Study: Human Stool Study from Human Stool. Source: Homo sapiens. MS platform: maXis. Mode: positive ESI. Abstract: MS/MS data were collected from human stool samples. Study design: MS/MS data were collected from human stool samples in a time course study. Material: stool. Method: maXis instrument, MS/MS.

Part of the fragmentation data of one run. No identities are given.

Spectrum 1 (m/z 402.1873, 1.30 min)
105.074, 256
110.072, 999
127.088, 299
129.104, 256
136.075, 593
156.074, 326
157.099, 272
164.068, 635
164.123, 274
165.053, 334
187.109, 368
189.082, 350
209.099, 530
238.126, 317
244.097, 276
248.112, 292
255.094, 263
266.127, 339
295.126, 263
384.165, 292
400.141, 359
400.177, 319

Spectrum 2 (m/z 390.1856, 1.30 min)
102.056, 999
110.072, 466
122.062, 434
132.102, 617
143.117, 508
172.114, 587
186.091, 429
187.072, 518
195.075, 536
197.130, 828
198.111, 362
215.138, 466
217.135, 392
230.142, 466
231.098, 622
240.108, 357
241.083, 473
243.134, 684
267.052, 369
278.106, 409
300.140, 364
388.139, 411

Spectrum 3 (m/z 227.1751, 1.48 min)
76.902, 149
110.069, 180
116.070, 450
119.065, 138
126.056, 999
134.097, 214
135.077, 238
136.076, 291
138.056, 196
138.096, 155
145.934, 165
161.917, 146
163.084, 180
164.068, 168
179.117, 196
185.078, 149
190.084, 170
207.112, 258
208.111, 164
210.077, 164
211.080, 159
218.075, 233

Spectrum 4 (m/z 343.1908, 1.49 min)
94.064, 534
133.061, 620
136.078, 534
148.081, 506
150.092, 625
155.121, 547
163.075, 547
183.111, 999
188.091, 502
196.106, 712
209.095, 611
212.102, 597
215.127, 565
232.114, 538
241.116, 552
243.144, 579
246.079, 506
263.139, 547
267.136, 579
270.076, 529
278.135, 570
309.152, 565

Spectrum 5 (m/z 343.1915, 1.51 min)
109.074, 104
129.105, 158
129.120, 114
130.065, 115
134.100, 107
136.075, 122
144.080, 240
155.118, 168
157.110, 116
162.088, 139
180.102, 211
183.115, 175
195.151, 110
199.183, 150
200.135, 112
213.090, 136
215.097, 116
230.082, 110
283.134, 133
341.129, 111
341.180, 205
343.187, 999

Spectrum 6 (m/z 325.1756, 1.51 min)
103.054, 200
110.069, 210
120.081, 374
125.073, 454
129.103, 305
144.080, 219
165.069, 232
165.104, 260
166.087, 365
169.104, 202
179.077, 214
181.047, 302
182.115, 214
209.138, 237
225.123, 999
227.124, 242
262.105, 200
278.145, 229
293.056, 445
311.071, 307
323.163, 247
325.176, 384

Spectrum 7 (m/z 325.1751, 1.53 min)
110.072, 225
120.082, 285
123.043, 252
125.071, 749
126.073, 226
127.040, 239
129.103, 250
131.081, 276
134.059, 252
145.083, 278
159.094, 239
167.087, 217
180.101, 250
225.125, 999
262.168, 219
279.105, 258
281.149, 254
293.054, 265
296.138, 232
309.141, 215
323.161, 283
325.179, 579

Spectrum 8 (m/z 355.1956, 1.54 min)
110.073, 193
116.071, 228
120.084, 172
129.102, 180
136.076, 200
140.071, 168
154.065, 172
156.078, 175
161.079, 180
164.070, 171
166.081, 186
202.085, 185
207.112, 297
212.071, 196
230.083, 172
236.127, 173
240.125, 294
262.112, 218
337.191, 173
338.128, 191
353.183, 297
355.197, 999

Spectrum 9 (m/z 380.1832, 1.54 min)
108.047, 103
110.070, 111
120.081, 999
129.101, 89
137.064, 96
164.097, 152
166.088, 113
178.083, 163
188.069, 93
194.079, 91
197.082, 85
213.072, 91
219.149, 408
230.071, 98
233.113, 96
243.110, 108
258.083, 93
282.122, 89
333.119, 103
378.152, 110
378.165, 101
378.217, 109

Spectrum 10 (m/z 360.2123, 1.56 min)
97.077, 283
110.074, 274
120.079, 228
127.056, 239
138.094, 268
151.079, 226
154.049, 329
156.079, 295
167.085, 249
181.102, 272
185.053, 235
185.091, 239
199.182, 999
200.186, 314
208.090, 237
214.108, 230
224.101, 314
226.122, 247
244.105, 260
247.126, 352
358.173, 241
358.213, 228

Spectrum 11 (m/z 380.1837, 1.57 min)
120.080, 999
122.063, 149
136.076, 188
139.036, 119
153.064, 181
162.059, 126
166.089, 134
167.079, 151
175.087, 125
181.064, 130
188.073, 227
193.097, 118
204.071, 190
206.083, 118
211.154, 118
219.150, 190
236.100, 138
253.098, 125
276.091, 135
360.155, 227
378.120, 413
378.153, 133

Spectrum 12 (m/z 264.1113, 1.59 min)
103.055, 329
120.081, 999
124.090, 236
146.062, 236
148.074, 586
152.072, 266
155.058, 337
162.088, 263
163.083, 230
166.085, 272
176.066, 230
176.085, 242
184.079, 245
190.111, 287
201.074, 255
219.073, 409
219.149, 409
223.156, 228
231.075, 512
246.097, 820
262.141, 242
264.109, 786

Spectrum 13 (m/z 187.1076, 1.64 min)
84.002, 127
97.971, 174
107.073, 184
115.056, 169
116.052, 277
117.060, 155
118.066, 184
119.067, 177
125.019, 127
129.073, 179
130.066, 164
143.074, 267
144.041, 169
144.080, 999
146.060, 163
152.142, 205
158.096, 151
160.114, 160
162.055, 596
162.097, 155
172.079, 127
173.090, 125

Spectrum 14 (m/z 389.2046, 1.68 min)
110.073, 200
115.083, 234
123.045, 238
129.103, 401
164.077, 230
166.059, 202
171.154, 310
172.116, 260
182.094, 282
204.075, 202
211.082, 254
230.135, 238
239.147, 291
262.153, 238
272.121, 330
299.173, 676
347.228, 221
351.064, 299
369.078, 227
387.149, 420
387.193, 423
389.207, 999

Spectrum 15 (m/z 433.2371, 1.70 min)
120.079, 157
128.103, 174
129.101, 179
136.061, 361
152.062, 159
159.087, 150
173.129, 999
201.090, 152
201.123, 251
202.128, 196
203.133, 154
215.140, 276
228.101, 147
233.154, 166
243.137, 201
250.111, 143
258.119, 151
290.096, 155
301.126, 151
310.101, 184
323.129, 151
431.209, 201

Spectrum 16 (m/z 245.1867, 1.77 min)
103.058, 160
128.062, 220
129.070, 517
129.101, 227
130.067, 394
130.087, 240
132.089, 172
142.066, 159
144.079, 366
145.088, 156
146.061, 372
150.053, 156
156.081, 999
157.081, 220
160.075, 209
167.078, 159
174.094, 192
184.076, 274
185.109, 159
188.070, 287
202.086, 150
214.086, 314

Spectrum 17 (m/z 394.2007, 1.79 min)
120.081, 999
121.084, 128
130.051, 206
136.076, 379
148.062, 239
176.114, 128
187.100, 116
200.067, 125
217.138, 161
219.149, 219
233.162, 125
236.123, 116
239.999, 133
244.125, 142
245.086, 113
245.139, 125
247.133, 135
251.109, 143
309.156, 179
317.128, 145
327.161, 148
394.201, 220

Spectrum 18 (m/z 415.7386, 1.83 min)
102.058, 172
129.104, 313
136.037, 239
141.102, 226
157.104, 342
159.114, 186
164.070, 263
178.086, 179
185.093, 243
185.166, 999
189.084, 218
201.125, 185
213.157, 292
226.120, 273
234.076, 720
244.129, 232
245.111, 162
256.131, 159
257.076, 186
284.126, 297
300.126, 235
371.165, 179

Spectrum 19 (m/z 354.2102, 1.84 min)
111.095, 99
119.051, 123
136.076, 999
137.074, 148
139.088, 103
159.075, 100
174.096, 93
179.115, 121
182.081, 112
182.102, 91
196.120, 112
197.125, 117
212.094, 143
218.118, 103
222.114, 89
234.130, 116
237.123, 103
240.097, 111
240.134, 161
256.159, 93
352.137, 93
352.190, 95

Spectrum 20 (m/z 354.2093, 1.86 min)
69.014, 161
98.063, 179
118.065, 169
120.084, 249
128.067, 210
129.104, 450
132.080, 179
136.039, 234
136.077, 999
141.062, 178
153.050, 162
155.087, 182
165.085, 172
175.087, 172
177.095, 172
178.051, 167
208.091, 161
236.132, 238
242.080, 173
294.186, 204
335.124, 162
352.204, 198

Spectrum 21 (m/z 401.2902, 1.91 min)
110.070, 488
112.087, 472
140.079, 284
150.054, 336
155.121, 357
175.119, 598
178.048, 347
182.094, 276
183.149, 436
187.107, 620
196.062, 478
224.112, 237
225.169, 452
229.082, 308
229.157, 375
271.177, 369
286.104, 270
288.205, 497
304.123, 292
316.116, 336
384.262, 363
401.289, 999

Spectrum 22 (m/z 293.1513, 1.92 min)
110.074, 310
114.054, 444
118.066, 338
120.082, 590
129.101, 404
136.076, 919
144.082, 729
146.063, 439
160.042, 278
164.077, 343
173.110, 290
175.096, 353
177.995, 328
178.047, 447
179.119, 293
186.089, 404
188.072, 999
205.993, 651
224.002, 633
241.132, 280
273.122, 338
293.151, 784

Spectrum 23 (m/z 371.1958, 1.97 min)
129.105, 374
130.098, 94
132.082, 100
136.076, 137
137.076, 101
139.050, 106
143.115, 103
156.102, 266
178.054, 120
198.076, 90
199.181, 136
208.029, 94
224.107, 157
229.152, 143
253.128, 89
260.112, 93
309.122, 88
342.157, 170
352.139, 93
369.173, 90
369.208, 102
371.196, 999

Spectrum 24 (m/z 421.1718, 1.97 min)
110.064, 230
112.050, 236
117.060, 194
120.083, 258
126.063, 242
129.102, 451
130.088, 232
136.042, 282
136.075, 211
173.107, 207
178.049, 534
183.091, 238
187.079, 250
196.061, 321
212.098, 248
225.076, 275
226.111, 390
249.118, 198
273.092, 202
281.114, 288
347.131, 342
421.172, 999

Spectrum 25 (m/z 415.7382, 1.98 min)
129.104, 664
141.101, 598
144.081, 305
145.080, 358
157.098, 556
169.101, 409
173.133, 245
185.091, 591
185.165, 999
196.064, 434
201.124, 279
218.046, 286
218.104, 226
226.120, 679
244.129, 512
248.161, 440
256.129, 288
266.147, 224
284.127, 351
318.133, 298
371.162, 253
412.222, 231

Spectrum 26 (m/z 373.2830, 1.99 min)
120.080, 250
122.068, 220
123.043, 263
129.103, 693
157.134, 196
164.072, 198
186.091, 202
187.113, 216
196.100, 234
197.165, 571
199.182, 293
200.106, 407
203.110, 194
229.154, 196
240.129, 238
280.149, 202
283.143, 299
284.100, 214
311.170, 209
353.180, 209
355.133, 198
371.197, 999

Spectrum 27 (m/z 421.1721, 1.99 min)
116.072, 205
136.040, 260
136.076, 214
164.073, 210
176.072, 216
178.049, 389
196.065, 271
207.021, 201
209.117, 210
213.129, 195
226.076, 188
226.113, 335
227.091, 186
235.107, 249
277.110, 194
291.132, 206
339.200, 280
347.133, 337
375.212, 197
401.177, 190
419.187, 356
421.172, 999

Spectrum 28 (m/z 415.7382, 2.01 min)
129.103, 714
141.104, 266
144.083, 243
150.091, 159
157.098, 812
164.071, 161
167.082, 208
178.050, 216
185.093, 389
185.166, 999
186.172, 191
196.061, 181
213.161, 294
218.043, 256
218.101, 194
226.117, 487
244.128, 302
249.170, 182
256.130, 198
266.144, 231
284.127, 458
363.187, 193

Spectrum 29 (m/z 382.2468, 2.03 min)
110.072, 999
111.077, 98
120.087, 99
128.054, 95
136.075, 257
146.091, 103
162.093, 161
165.057, 100
178.052, 155
178.134, 489
182.068, 127
185.084, 101
188.071, 103
196.059, 230
206.132, 106
217.083, 103
221.129, 118
223.157, 576
251.154, 124
305.148, 98
380.189, 139
382.245, 107

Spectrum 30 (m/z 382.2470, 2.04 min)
110.072, 999
112.087, 114
120.080, 116
122.063, 189
129.101, 152
136.041, 106
136.078, 320
139.036, 139
166.048, 141
178.134, 656
179.133, 145
196.056, 112
206.121, 178
212.077, 135
223.156, 604
224.109, 147
224.158, 133
251.152, 375
252.150, 146
288.175, 125
355.183, 132
380.153, 160
